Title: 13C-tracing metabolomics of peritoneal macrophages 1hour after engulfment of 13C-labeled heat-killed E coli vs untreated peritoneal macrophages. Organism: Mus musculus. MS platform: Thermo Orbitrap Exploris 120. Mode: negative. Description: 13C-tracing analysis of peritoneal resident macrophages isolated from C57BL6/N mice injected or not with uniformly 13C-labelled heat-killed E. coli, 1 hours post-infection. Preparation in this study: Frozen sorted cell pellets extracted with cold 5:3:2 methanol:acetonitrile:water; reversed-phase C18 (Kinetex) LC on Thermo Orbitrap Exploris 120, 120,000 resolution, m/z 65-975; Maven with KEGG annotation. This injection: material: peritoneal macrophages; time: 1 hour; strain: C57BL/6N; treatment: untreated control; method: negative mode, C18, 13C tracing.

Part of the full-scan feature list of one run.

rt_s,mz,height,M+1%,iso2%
170,313.129,1.0e5,-,-
171,539.326,1.7e5,-,-
171,95.952,1.5e5,-,-
171,397.254,1.4e5,-,-
171,295.137,1.1e5,-,-
171,501.362,1.1e5,-,-
171,194.049,1.1e5,-,-
171,343.268,9.1e4,-,-
171,249.078,2.2e5,-,-
171,275.114,1.3e5,-,-
171,235.137,1.2e5,-,-
171,211.134,1.1e5,-,-
171,312.823,1.0e5,-,-
171,390.295,2.5e5,-,-
171,365.248,2.4e5,-,-
171,305.216,1.4e5,-,-
171,199.134,1.3e5,-,-
171,451.291,1.3e5,-,-
171,725.532,1.2e5,-,-
171,127.076,1.4e5,-,-
171,486.273,1.4e5,-,-
171,558.402,1.3e5,-,-
171,79.957,1.2e5,-,-
172,337.205,3.7e5,-,-
172,766.513,2.2e5,-,-
172,403.325,1.7e5,-,-
172,367.243,1.5e5,-,-
172,315.181,1.2e5,-,-
172,287.150,1.0e5,-,-
172,278.188,1.0e5,-,-
172,536.367,8.7e4,-,-
172,715.610,3.2e5,62,-
172,609.529,1.5e5,-,-
172,369.267,1.5e5,-,-
172,116.972,1.3e5,-,-
172,339.182,1.1e5,-,-
172,83.050,1.1e5,-,-
172,160.070,1.1e5,-,-
172,673.500,1.0e5,-,-
172,355.286,9.5e4,-,-
172,143.991,9.5e4,-,-
172,329.161,9.3e4,-,-
172,645.450,8.3e4,-,-
172,729.564,1.7e5,-,-
172,635.545,1.7e5,-,-
172,647.466,1.6e5,-,-
172,280.236,1.5e5,-,-
172,185.155,1.1e5,-,-
172,866.591,8.7e4,-,-
172,305.249,9.9e5,27,-
172,872.694,1.6e5,-,-
172,603.448,1.3e5,-,-
173,83.025,8.0e5,-,-
173,425.364,2.9e5,-,-
173,897.587,2.4e5,66,-
173,339.291,1.2e5,-,-
173,746.561,1.2e5,-,-
173,65.014,1.1e5,-,-
173,738.629,1.0e5,-,-
173,269.249,3.6e5,-,-
173,871.571,2.2e5,71,-
173,325.180,1.5e5,-,-
173,222.125,1.3e5,-,-
173,337.234,1.2e5,-,-
173,197.082,1.1e5,-,-
173,792.555,2.9e5,-,-
173,677.449,1.0e5,-,-
174,715.492,1.6e5,-,-
174,331.140,1.3e5,-,-
174,87.617,1.0e5,-,-
174,327.254,3.2e5,-,-
174,72.993,1.3e5,-,-
174,332.676,1.1e5,-,-
174,716.524,4.1e5,-,-
174,309.174,3.3e5,-,-
174,765.527,2.8e5,-,-
174,389.282,1.7e5,-,-
174,471.263,1.3e5,-,-
174,79.957,1.2e5,-,-
174,747.566,1.0e5,-,-
174,80.917,8.8e5,-,-
174,821.566,1.7e5,-,-
174,443.260,1.3e5,-,-
174,805.616,1.0e5,-,-
174,767.519,9.7e4,-,-
175,381.337,7.8e5,31,-
175,267.233,6.3e5,22,-
175,331.176,1.3e5,-,-
175,408.269,9.9e4,-,-
175,329.161,9.3e4,-,-
175,341.196,4.0e5,-,-
175,501.435,1.1e5,-,-
175,294.183,1.1e5,-,-
175,703.599,1.6e5,-,-
175,512.290,1.6e5,-,-
175,515.282,1.3e5,-,-
175,687.578,1.2e5,-,-
175,137.892,1.1e5,-,-
175,259.082,1.1e5,-,-
175,351.203,1.0e5,-,-
